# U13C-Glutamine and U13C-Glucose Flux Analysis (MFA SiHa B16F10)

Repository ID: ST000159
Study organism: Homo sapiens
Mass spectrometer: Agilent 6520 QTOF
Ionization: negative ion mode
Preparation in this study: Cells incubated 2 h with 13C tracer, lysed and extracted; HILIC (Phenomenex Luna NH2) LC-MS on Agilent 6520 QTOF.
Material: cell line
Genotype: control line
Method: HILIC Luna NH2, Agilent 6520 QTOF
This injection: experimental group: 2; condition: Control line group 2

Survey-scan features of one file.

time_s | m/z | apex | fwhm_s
976 | 600.073 | 3.2e3 | 18
976 | 491.027 | 1.1e3 | 13
977 | 450.075 | 2.5e3 | 12
977 | 473.056 | 1.2e3 | 20
978 | 597.063 | 2.4e3 | 19
978 | 471.051 | 2.4e3 | 20
978 | 610.087 | 2.0e3 | 28
978 | 595.057 | 1.8e3 | 21
978 | 596.060 | 1.7e3 | 21
978 | 621.108 | 1.7e3 | 6
979 | 608.078 | 1.7e3 | 24
979 | 592.041 | 1.4e3 | 19
979 | 472.053 | 1.3e3 | 17
979 | 287.542 | 1.3e3 | 15
979 | 286.914 | 1.2e3 | 9
980 | 574.081 | 3.7e3 | 20
980 | 177.042 | 2.3e3 | 8
980 | 171.067 | 2.1e3 | 13
980 | 304.062 | 1.6e3 | 15
980 | 255.233 | 1.5e3 | 35
980 | 601.076 | 1.5e3 | 16
980 | 241.143 | 1.1e3 | 11
980 | 208.936 | 1.1e3 | 6
981 | 570.066 | 3.0e3 | 23
981 | 450.071 | 2.9e3 | 21
981 | 271.099 | 1.7e3 | 62
981 | 193.045 | 1.6e3 | 6
981 | 234.033 | 1.6e3 | 12
982 | 451.074 | 2.1e3 | 20
982 | 309.082 | 1.9e3 | 14
982 | 146.043 | 1.9e3 | 5
982 | 224.909 | 1.8e3 | 6
982 | 238.994 | 1.8e3 | 10
982 | 171.008 | 1.7e3 | 14
982 | 310.088 | 1.6e3 | 19
982 | 237.995 | 1.5e3 | 6
982 | 436.970 | 1.4e3 | 11
982 | 211.122 | 1.2e3 | 14
982 | 609.074 | 1.2e3 | 10
982 | 265.144 | 1.1e3 | 10
983 | 616.104 | 3.1e3 | 15
983 | 239.999 | 2.1e3 | 7
983 | 621.117 | 1.6e3 | 7
983 | 264.011 | 1.4e3 | 6
983 | 452.078 | 1.3e3 | 18
983 | 235.992 | 1.2e3 | 7
984 | 265.076 | 2.1e3 | 6
984 | 246.991 | 1.8e3 | 12
984 | 316.972 | 1.5e3 | 8
984 | 330.995 | 1.2e3 | 17
985 | 548.040 | 1.4e3 | 12
985 | 193.052 | 1.4e3 | 23
985 | 588.994 | 1.2e3 | 11
987 | 525.053 | 2.6e3 | 14
987 | 545.033 | 2.4e3 | 15
987 | 265.149 | 1.8e3 | 28
987 | 380.902 | 1.2e3 | 18
988 | 523.047 | 3.7e3 | 15
988 | 335.887 | 3.1e3 | 17
988 | 285.095 | 1.5e3 | 11
988 | 434.844 | 1.4e3 | 24
988 | 257.925 | 1.2e3 | 19
989 | 238.897 | 3.7e3 | 8
989 | 456.823 | 2.0e3 | 9
989 | 394.830 | 1.5e3 | 13
989 | 380.832 | 1.2e3 | 17
990 | 431.064 | 2.8e3 | 8
990 | 291.022 | 2.4e3 | 15
990 | 224.907 | 2.1e3 | 32
990 | 196.918 | 1.9e3 | 13
990 | 312.994 | 1.4e3 | 9
990 | 296.917 | 1.4e3 | 8
990 | 408.870 | 1.4e3 | 16
991 | 402.805 | 1.9e3 | 18
991 | 236.982 | 1.6e3 | 7
992 | 358.850 | 2.1e3 | 10
992 | 380.826 | 1.6e3 | 9
992 | 412.833 | 1.6e3 | 22
992 | 240.885 | 1.5e3 | 18
992 | 356.884 | 1.5e3 | 11
992 | 426.881 | 1.4e3 | 19
992 | 134.918 | 1.4e3 | 25
993 | 253.913 | 3.2e3 | 14
993 | 214.926 | 2.7e3 | 22
993 | 456.819 | 2.2e3 | 15
993 | 390.833 | 1.7e3 | 21
993 | 200.950 | 1.5e3 | 21
993 | 378.849 | 1.3e3 | 19
993 | 285.044 | 1.2e3 | 8
994 | 348.904 | 3.7e3 | 20
994 | 290.871 | 2.5e3 | 19
994 | 259.019 | 1.4e3 | 13
994 | 376.855 | 1.3e3 | 22
994 | 478.801 | 1.2e3 | 18
994 | 173.078 | 1.2e3 | 11
995 | 276.889 | 2.9e3 | 10
995 | 218.906 | 2.4e3 | 19
995 | 316.880 | 1.9e3 | 27
996 | 312.987 | 1.5e3 | 73
996 | 397.865 | 1.3e3 | 31
